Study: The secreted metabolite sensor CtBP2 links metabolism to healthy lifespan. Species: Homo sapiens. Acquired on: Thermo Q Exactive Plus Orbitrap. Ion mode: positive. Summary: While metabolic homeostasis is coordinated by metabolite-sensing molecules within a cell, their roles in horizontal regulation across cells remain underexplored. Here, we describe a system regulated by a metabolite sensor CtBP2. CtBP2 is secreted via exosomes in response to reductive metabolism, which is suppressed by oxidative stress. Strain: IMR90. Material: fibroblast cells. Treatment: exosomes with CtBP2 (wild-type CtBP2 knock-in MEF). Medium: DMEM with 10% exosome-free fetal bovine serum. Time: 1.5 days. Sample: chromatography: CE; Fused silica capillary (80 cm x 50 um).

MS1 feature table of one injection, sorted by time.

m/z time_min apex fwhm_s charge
227.114 5.30 6.9e4 3 1
76.076 5.30 6.5e4 2 -
697.096 5.30 3.2e4 2 1
693.101 5.30 1.2e4 2 -
114.562 5.30 1.2e4 2 -
74.096 5.30 1.0e5 5 1
72.081 5.30 3.4e4 3 -
167.013 5.32 4.9e4 6 -
156.042 5.33 1.5e4 4 -
229.154 5.33 1.4e4 2 -
124.096 5.34 9.7e4 2 -
218.150 5.34 9.3e4 2 1
109.579 5.34 8.8e4 2 -
116.070 5.34 3.9e4 2 -
113.060 5.34 1.4e4 7 -
252.163 5.35 1.2e5 2 2
168.444 5.35 1.8e4 2 -
134.100 5.36 9.1e4 2 1
265.187 5.36 6.9e4 2 -
244.165 5.36 3.2e4 7 -
300.645 5.36 2.5e4 2 2
224.128 5.36 2.3e4 57 -
754.117 5.36 1.4e4 2 -
117.074 5.36 1.3e4 2 -
84.081 5.37 1.1e5 3 -
227.114 5.37 7.1e4 2 -
246.156 5.37 3.2e4 2 -
279.202 5.37 2.6e4 3 -
114.060 5.37 1.5e4 2 -
149.117 5.38 1.3e5 2 -
147.091 5.38 4.8e4 2 -
147.118 5.38 3.3e4 2 -
147.133 5.39 9.1e4 2 -
221.186 5.39 7.6e4 2 1
147.116 5.39 6.8e4 3 -
147.092 5.39 5.8e4 3 -
132.958 5.39 5.3e4 2 -
147.108 5.39 4.3e4 2 -
147.093 5.39 4.1e4 3 -
105.104 5.39 3.3e4 2 -
106.111 5.39 2.5e4 2 -
149.002 5.39 2.5e4 3 -
151.222 5.39 1.7e4 3 -
147.109 5.40 1.1e5 2 -
147.108 5.40 4.6e4 2 -
116.107 5.40 2.4e4 2 -
585.429 5.40 1.7e4 2 -
143.169 5.40 1.4e4 2 -
102.091 5.40 1.4e4 4 -
294.215 5.40 1.2e4 2 -
113.107 5.41 6.2e4 3 1
149.128 5.41 5.8e4 3 -
147.149 5.41 4.6e4 4 1
102.128 5.41 4.2e4 4 -
117.138 5.41 3.9e4 3 -
147.117 5.41 3.4e4 3 -
161.128 5.41 3.2e4 3 -
768.132 5.41 3.0e4 3 1
119.019 5.41 3.0e4 4 -
100.112 5.41 2.6e4 3 -
201.102 5.41 1.3e4 6 -
118.122 5.41 1.2e4 4 -
133.133 5.42 7.3e4 3 -
122.586 5.42 5.9e4 2 -
264.191 5.42 1.3e4 4 -
131.154 5.42 1.2e4 4 -
272.171 5.43 1.4e4 9 -
118.086 5.43 1.1e5 6 -
90.091 5.43 7.7e4 3 -
224.128 5.43 2.0e4 21 -
246.156 5.44 4.4e4 2 1
175.119 5.44 1.2e4 3 -
234.144 5.45 9.3e4 2 1
117.576 5.45 2.6e4 3 -
156.042 5.45 2.3e4 9 -
231.613 5.45 1.5e4 3 -
182.995 5.48 1.2e4 8 -
306.217 5.50 1.6e4 2 -
243.108 5.51 5.6e4 2 1
141.091 5.51 1.3e4 7 1
122.058 5.51 1.2e4 2 -
265.194 5.52 6.9e4 2 2
136.589 5.52 4.4e4 2 -
624.033 5.52 1.4e4 11 -
69.113 5.53 4.3e4 8 -
261.155 5.53 3.1e4 3 1
667.086 5.53 1.9e4 9 1
131.081 5.53 1.5e4 2 -
157.086 5.53 1.2e4 11 -
644.010 5.54 1.6e4 9 -
137.029 5.55 7.4e4 3 1
102.055 5.55 6.1e4 3 -
168.979 5.55 4.8e4 8 -
262.151 5.55 4.6e4 3 1
151.045 5.55 2.4e4 2 1
123.014 5.55 2.2e4 3 -
131.579 5.56 2.4e4 2 -
141.091 5.56 1.5e4 5 -
222.170 5.56 1.2e4 20 -
161.128 5.56 7.5e4 2 -
248.160 5.57 3.0e4 4 1
243.108 5.57 2.2e4 2 -
292.197 5.58 7.9e4 3 1
70.065 5.58 3.8e4 2 -
116.070 5.58 3.5e4 3 -
130.097 5.58 3.3e4 2 -
523.341 5.58 3.0e4 2 -
158.092 5.58 2.0e4 2 -
175.367 5.58 1.4e4 2 -
177.134 5.59 9.8e4 3 1
201.073 5.59 9.3e4 3 -
161.139 5.59 8.9e4 4 1
145.145 5.59 7.7e4 3 -
130.134 5.59 5.3e4 3 -
147.149 5.59 5.0e4 3 1
573.255 5.59 4.6e4 2 1
200.574 5.59 3.2e4 2 -
170.006 5.59 2.3e4 3 -
180.466 5.59 2.2e4 3 -
136.061 5.59 2.1e4 2 -
400.141 5.59 1.8e4 3 -
250.093 5.59 1.7e4 2 -
128.118 5.59 1.5e4 3 -
124.096 5.59 1.5e4 3 -
335.239 5.59 1.5e4 3 -
80.066 5.59 1.4e4 3 -
270.119 5.59 1.2e4 3 -
123.594 5.60 1.0e5 2 -
104.071 5.60 5.5e4 3 -
246.181 5.60 4.7e4 3 1
252.109 5.60 3.9e4 3 1
144.113 5.60 2.5e4 3 -
132.958 5.60 2.5e4 4 -
256.140 5.60 1.3e4 3 -
150.058 5.61 9.4e4 3 1
124.584 5.61 2.4e4 3 -
214.118 5.61 1.9e4 4 -
194.117 5.62 1.8e4 22 -
278.218 5.62 1.3e4 4 -
137.029 5.62 5.2e4 3 1
175.144 5.62 3.8e4 3 1
151.045 5.62 1.5e4 4 -
151.009 5.62 1.2e4 3 -
123.014 5.62 1.2e4 3 -
255.145 5.63 4.6e4 3 -
128.076 5.63 2.0e4 3 -
103.075 5.64 1.2e4 40 -
289.161 5.65 3.5e4 3 1
276.166 5.65 2.4e4 3 -
69.113 5.66 3.9e4 7 -
87.080 5.66 3.8e4 80 1
667.086 5.66 1.9e4 7 1
257.124 5.67 6.5e4 2 -
168.979 5.67 3.3e4 7 -
343.646 5.68 5.8e4 7 2
138.089 5.68 5.5e4 2 -
151.097 5.69 2.0e4 3 -
644.010 5.69 1.5e4 7 1
139.580 5.69 1.2e4 2 -
137.597 5.69 1.1e5 3 -
274.187 5.69 3.0e4 3 -
274.212 5.69 1.6e4 2 -
138.099 5.69 1.3e4 2 -
130.602 5.70 1.3e5 2 -
270.119 5.70 2.1e4 2 -
276.166 5.70 1.9e4 2 -
138.587 5.70 1.7e4 2 -
170.980 5.70 1.3e4 9 -
157.086 5.70 1.2e4 10 -
229.099 5.71 8.8e4 7 3
275.171 5.71 2.8e4 2 -
227.125 5.72 9.2e4 2 -
131.103 5.72 2.5e4 3 -
82.052 5.72 1.4e4 2 -
86.096 5.72 1.4e4 3 -
135.084 5.72 1.3e4 3 -
260.196 5.73 6.7e4 6 -
100.087 5.73 6.6e4 2 -
116.082 5.73 5.5e4 2 -
98.071 5.73 3.5e4 2 -
273.155 5.73 2.7e4 2 -
90.055 5.73 2.2e4 4 -
126.102 5.74 6.4e4 3 -
158.092 5.74 5.9e4 3 -
82.052 5.74 5.6e4 2 -
142.097 5.74 3.7e4 3 -
160.570 5.74 3.5e4 2 -
151.769 5.74 3.3e4 2 -
156.286 5.74 2.3e4 2 -
161.128 5.74 2.0e4 3 -
81.044 5.74 1.9e4 2 -
189.159 5.74 1.7e4 3 -
93.045 5.74 1.6e4 2 -
155.867 5.74 1.5e4 2 -
112.087 5.74 1.3e4 2 -
312.143 5.74 1.2e4 2 -
111.091 5.75 1.2e5 3 -
140.082 5.75 5.5e4 3 -
125.071 5.75 4.4e4 3 -
127.086 5.75 1.7e4 3 -
